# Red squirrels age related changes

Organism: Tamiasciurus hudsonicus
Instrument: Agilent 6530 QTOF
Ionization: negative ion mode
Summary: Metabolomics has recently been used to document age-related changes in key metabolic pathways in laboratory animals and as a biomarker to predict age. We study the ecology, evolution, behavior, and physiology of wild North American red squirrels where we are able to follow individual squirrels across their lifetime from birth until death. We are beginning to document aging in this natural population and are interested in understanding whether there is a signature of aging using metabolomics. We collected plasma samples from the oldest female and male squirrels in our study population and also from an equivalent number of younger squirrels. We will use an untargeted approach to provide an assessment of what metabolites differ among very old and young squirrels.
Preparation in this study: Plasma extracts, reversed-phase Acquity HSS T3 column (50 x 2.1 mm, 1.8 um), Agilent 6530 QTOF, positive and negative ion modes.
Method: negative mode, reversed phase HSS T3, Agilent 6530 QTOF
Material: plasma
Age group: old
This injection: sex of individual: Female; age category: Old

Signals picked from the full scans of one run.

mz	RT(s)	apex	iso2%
836.461	1335	1.9e3	-
802.437	1335	1.9e3	-
772.418	1335	1.8e3	-
852.464	1335	1.8e3	-
818.445	1335	1.8e3	-
757.443	1335	1.5e3	-
363.254	1335	9.4e3	-
668.378	1335	8.0e3	-
463.290	1335	3.5e3	-
756.426	1335	3.3e3	-
718.394	1335	3.2e3	-
173.926	1335	2.7e3	-
670.363	1335	2.6e3	55
918.536	1335	2.2e3	-
760.414	1335	2.1e3	-
851.476	1335	2.0e3	-
832.457	1335	2.0e3	-
784.431	1335	1.9e3	-
497.307	1335	1.9e3	-
714.497	1335	1.6e3	-
914.530	1335	1.6e3	-
716.392	1335	1.6e3	-
854.460	1335	1.6e3	-
324.176	1335	1.5e3	-
932.540	1335	1.5e3	75
650.368	1336	8.2e3	20
750.420	1336	6.8e3	42
690.389	1336	5.5e3	53
708.388	1336	4.1e3	-
782.441	1336	4.0e3	-
810.444	1336	3.8e3	-
726.407	1336	3.7e3	43
778.420	1336	3.7e3	-
285.209	1336	2.9e3	-
732.399	1336	2.6e3	-
734.400	1336	2.5e3	-
970.567	1336	2.2e3	-
916.533	1336	1.8e3	-
912.522	1336	1.6e3	-
944.510	1336	1.5e3	-
722.399	1336	4.9e3	-
738.422	1336	4.2e3	-
426.170	1336	4.2e3	-
630.320	1336	3.4e3	-
678.388	1336	3.2e3	-
614.341	1336	2.2e3	-
730.397	1336	1.7e3	-
623.366	1337	7.4e3	12
339.257	1337	5.7e3	-
577.374	1337	4.2e3	-
629.518	1337	3.7e3	-
697.416	1337	2.9e3	-
698.405	1337	2.6e3	-
445.177	1337	2.4e3	-
598.297	1337	2.3e3	-
663.374	1337	2.2e3	-
487.299	1337	2.2e3	-
664.384	1337	9.5e3	26
792.576	1337	8.5e3	-
816.506	1337	8.2e3	-
612.266	1337	3.9e3	-
643.531	1337	2.6e3	-
644.337	1337	2.3e3	-
606.339	1337	2.0e3	-
461.324	1337	1.8e3	-
626.280	1338	6.7e3	12
544.335	1338	1.5e3	-
409.278	1338	1.5e3	-
343.082	1338	2.8e3	-
255.231	1338	1.5e3	-
661.432	1339	7.8e3	-
662.427	1339	3.5e3	-
714.507	1339	2.2e3	-
542.543	1339	2.0e3	-
257.211	1339	1.7e3	-
380.278	1339	1.6e3	-
794.535	1340	7.7e3	-
631.478	1340	5.1e3	21
947.608	1340	5.0e3	-
645.491	1340	4.8e3	18
556.318	1340	8.4e3	-
295.227	1340	6.4e3	-
367.194	1340	5.4e3	-
327.256	1340	4.7e3	-
700.386	1340	3.5e3	-
466.295	1341	1.6e3	-
580.320	1341	6.0e3	-
624.356	1341	5.0e3	-
646.363	1341	3.9e3	-
622.370	1341	2.4e3	-
251.201	1342	8.2e3	-
502.294	1342	5.9e3	-
692.382	1342	4.8e3	-
623.369	1342	4.1e3	-
824.473	1342	1.6e3	-
313.272	1342	1.5e3	-
738.394	1342	8.2e3	-
628.341	1342	3.6e3	45
751.433	1342	1.5e3	-
582.338	1343	5.8e3	-
820.464	1343	3.4e3	-
409.306	1343	3.1e3	-
888.537	1343	3.0e3	-
674.381	1343	2.7e3	-
723.438	1343	2.4e3	-
768.431	1343	2.2e3	-
792.448	1343	2.1e3	-
129.936	1343	2.0e3	-
578.340	1343	1.8e3	-
174.956	1343	1.7e3	-
891.528	1343	1.6e3	-
800.455	1343	1.5e3	-
614.346	1343	6.8e3	-
712.400	1343	6.7e3	-
620.358	1343	6.5e3	-
323.258	1343	5.0e3	-
826.472	1343	4.8e3	35
794.443	1343	4.3e3	-
736.426	1343	4.1e3	-
716.400	1343	4.0e3	-
782.447	1343	3.8e3	-
710.394	1343	3.6e3	-
748.416	1343	3.5e3	-
788.435	1343	3.2e3	-
760.427	1343	2.9e3	-
774.427	1343	2.8e3	-
713.413	1343	2.8e3	-
173.927	1343	2.7e3	-
906.544	1343	2.6e3	-
676.380	1343	2.5e3	74
796.452	1343	2.5e3	-
433.297	1343	2.4e3	-
822.466	1343	2.3e3	-
804.447	1343	2.2e3	-
912.522	1343	1.7e3	-
864.528	1343	1.7e3	-
772.422	1343	1.6e3	-
369.240	1343	1.6e3	-
163.898	1343	1.5e3	-
717.413	1343	1.5e3	-
932.540	1343	1.5e3	-
463.297	1344	5.4e3	-
718.397	1344	4.6e3	-
239.201	1344	3.9e3	-
704.400	1344	3.5e3	-
632.356	1344	2.6e3	-
770.439	1344	2.6e3	-
341.269	1344	2.4e3	-
241.217	1344	2.3e3	-
802.451	1344	2.3e3	-
551.359	1344	7.9e3	-
684.409	1344	4.6e3	-
526.294	1344	2.7e3	-
653.388	1344	1.5e3	-
592.330	1345	3.7e3	-
491.344	1345	2.4e3	-
714.492	1345	3.4e3	-
465.310	1345	3.4e3	-
653.296	1345	2.6e3	-
842.508	1345	2.5e3	-
638.278	1346	3.2e3	-
452.284	1346	1.5e3	-
399.276	1346	4.0e3	-
389.253	1346	1.8e3	-
437.324	1346	1.5e3	-
281.248	1346	1.5e3	-
445.297	1347	7.7e3	-
652.295	1347	5.4e3	-
385.240	1347	4.6e3	-
425.326	1347	2.7e3	-
273.207	1347	2.3e3	-
682.394	1347	4.7e3	-
594.345	1347	3.4e3	-
481.310	1347	1.5e3	-
452.281	1347	1.5e3	-
405.238	1348	2.2e3	-
303.233	1348	1.9e3	-
373.194	1348	1.6e3	-
688.397	1348	5.5e3	-
365.232	1348	2.3e3	-
354.151	1348	2.2e3	-
721.428	1348	2.2e3	-
792.563	1348	1.9e3	-
383.254	1348	1.6e3	-
686.384	1349	7.4e3	-
654.364	1349	5.2e3	-
339.217	1349	5.2e3	-
676.389	1349	4.4e3	-
457.283	1349	3.6e3	-
603.500	1349	2.4e3	-
641.375	1349	1.6e3	43
727.452	1349	1.6e3	-
825.487	1349	1.5e3	-
512.336	1349	1.5e3	-
431.317	1349	9.3e3	15
870.512	1349	7.7e3	-
796.461	1349	7.5e3	37
788.441	1349	5.7e3	-
852.492	1349	4.5e3	-
656.370	1349	3.2e3	-
559.328	1349	2.8e3	-
700.408	1349	2.5e3	-
812.471	1349	2.5e3	-
499.312	1349	2.5e3	-
658.374	1349	2.3e3	-
179.056	1349	2.0e3	-
748.537	1349	1.7e3	-
305.179	1349	1.6e3	-
883.511	1349	1.6e3	-
940.543	1349	1.5e3	-
548.335	1349	1.5e3	-
552.332	1349	1.5e3	-
414.140	1349	1.5e3	-
764.441	1350	7.2e3	-
524.337	1350	6.7e3	-
559.477	1350	4.9e3	-
356.130	1350	4.3e3	-
746.429	1350	4.1e3	-
582.359	1350	3.9e3	-
509.348	1350	3.5e3	-
742.427	1350	3.4e3	-
786.448	1350	3.3e3	-
538.333	1350	2.8e3	-
663.397	1350	2.1e3	-
851.493	1350	2.0e3	-
344.281	1350	1.9e3	-
928.521	1350	1.9e3	-
774.439	1350	1.9e3	-
737.440	1350	1.7e3	-
691.544	1350	1.7e3	-
761.450	1350	1.6e3	-
724.436	1350	6.4e3	-
273.208	1350	5.9e3	-
573.491	1350	5.4e3	-
662.398	1350	4.3e3	-
820.472	1350	3.3e3	-
616.362	1350	3.2e3	-
375.133	1350	3.1e3	-
924.539	1350	2.7e3	49
938.531	1350	2.1e3	-
636.380	1350	2.0e3	-
709.414	1350	1.7e3	-
869.531	1350	1.6e3	-
710.423	1351	7.9e3	-
581.478	1351	5.7e3	-
762.447	1351	5.5e3	-
436.284	1351	5.2e3	-
678.398	1351	3.6e3	-
756.450	1351	3.6e3	-
802.456	1351	3.2e3	-
810.459	1351	2.9e3	-
576.333	1351	2.2e3	-
944.526	1351	1.5e3	-
818.463	1351	4.3e3	-
755.451	1351	2.6e3	-
658.361	1351	2.2e3	-
494.324	1351	2.1e3	-
789.460	1351	1.9e3	-
355.283	1351	1.8e3	-
466.296	1352	6.9e3	-
850.511	1352	4.2e3	-
818.472	1352	3.9e3	-
363.253	1352	2.4e3	-
312.172	1352	2.2e3	-
369.237	1352	1.9e3	-
714.466	1352	5.9e3	-
301.218	1352	4.7e3	-
723.456	1352	4.1e3	-
660.381	1352	4.0e3	-
853.489	1352	4.0e3	-
854.480	1352	3.1e3	73
912.519	1352	2.7e3	-
672.389	1352	2.6e3	-
843.476	1352	2.5e3	-
923.537	1352	2.1e3	-
467.312	1352	1.8e3	-
915.539	1352	1.8e3	-
769.450	1352	1.7e3	-
824.479	1353	3.9e3	-
814.462	1353	2.4e3	-
774.449	1353	1.8e3	-
632.368	1353	1.7e3	-
283.193	1353	1.5e3	-
642.392	1353	1.5e3	-
874.532	1353	9.2e3	-
834.479	1353	5.2e3	-
582.336	1353	3.3e3	42
832.473	1353	3.3e3	-
880.499	1353	2.9e3	-
784.455	1353	2.7e3	-
896.511	1353	2.7e3	-
695.415	1353	2.7e3	-
798.446	1353	2.4e3	-
655.386	1353	2.1e3	-
325.273	1353	1.9e3	-
865.516	1353	1.9e3	-
516.324	1353	1.7e3	-
899.524	1353	1.7e3	-
839.479	1353	1.6e3	-
778.452	1354	7.8e3	73
766.449	1354	5.1e3	-
800.463	1354	4.3e3	-
810.475	1354	3.8e3	69
705.416	1354	3.5e3	-
438.301	1354	2.7e3	-
406.145	1354	2.6e3	-
450.172	1354	2.2e3	-
783.461	1354	1.9e3	-
857.498	1354	1.5e3	-
748.440	1354	9.1e3	-
345.205	1354	7.1e3	-
808.456	1354	6.8e3	-
816.468	1354	6.5e3	-
447.311	1354	6.1e3	27
730.425	1354	6.0e3	95
760.434	1354	5.4e3	-
700.400	1354	4.7e3	-
892.532	1354	4.3e3	-
656.411	1354	4.3e3	-
504.311	1354	3.8e3	-
840.479	1354	3.6e3	-
756.435	1354	3.0e3	106
822.471	1354	2.7e3	-
624.386	1354	2.4e3	-
948.539	1354	2.0e3	85
830.472	1354	2.0e3	-
825.474	1354	2.0e3	-
604.359	1354	2.0e3	-
903.529	1354	1.5e3	-
904.521	1355	8.4e3	-
652.386	1355	5.8e3	-
721.446	1355	5.2e3	-
609.490	1355	5.0e3	23
623.505	1355	4.5e3	26
419.305	1355	4.1e3	-
802.468	1355	4.0e3	-
922.533	1355	4.0e3	-
719.430	1355	3.2e3	-
786.469	1355	3.2e3	-
265.216	1355	2.8e3	-
638.375	1355	2.8e3	-
881.516	1355	1.7e3	-
467.325	1355	1.5e3	-
872.523	1355	7.9e3	-
908.545	1355	5.4e3	38
736.431	1355	5.2e3	-
768.450	1355	3.9e3	-
804.466	1355	3.7e3	-
864.516	1355	3.6e3	-
393.292	1355	2.8e3	-
529.373	1355	2.4e3	-
459.311	1355	2.2e3	-
369.242	1355	1.5e3	-
821.480	1355	1.5e3	-
932.544	1356	3.9e3	-
650.377	1356	3.6e3	-
620.391	1356	3.4e3	-
602.349	1356	2.7e3	-
463.303	1356	2.7e3	-
763.450	1356	1.9e3	-
944.541	1356	1.6e3	-
297.243	1356	7.6e3	-
462.301	1356	4.0e3	-
508.342	1356	2.3e3	-
931.538	1356	1.7e3	-
901.539	1356	1.6e3	-
708.646	1356	1.6e3	-
878.540	1357	4.0e3	-
580.358	1357	3.8e3	-
382.146	1357	2.7e3	-
370.294	1357	2.4e3	-
401.150	1357	2.2e3	-
321.197	1357	9.1e3	-
599.508	1357	5.9e3	-
794.453	1357	4.8e3	-
585.492	1357	4.3e3	-
930.534	1357	3.5e3	-
299.225	1357	3.4e3	-
838.491	1357	3.1e3	-
426.172	1357	3.0e3	-
769.458	1357	2.9e3	-
478.305	1357	2.2e3	-
255.229	1357	1.6e3	-
630.377	1357	1.5e3	-
634.379	1358	5.5e3	-
914.534	1358	4.2e3	-
745.579	1358	4.2e3	-
678.402	1358	4.2e3	-
788.498	1358	3.9e3	-
806.467	1358	3.7e3	-
759.596	1358	3.5e3	33
700.393	1358	2.7e3	-
680.402	1358	2.5e3	-
609.369	1358	2.3e3	-
946.539	1358	1.8e3	-
747.579	1358	1.7e3	-
697.404	1358	7.7e3	36
704.410	1358	7.7e3	-
826.492	1358	7.4e3	-
712.415	1358	4.9e3	-
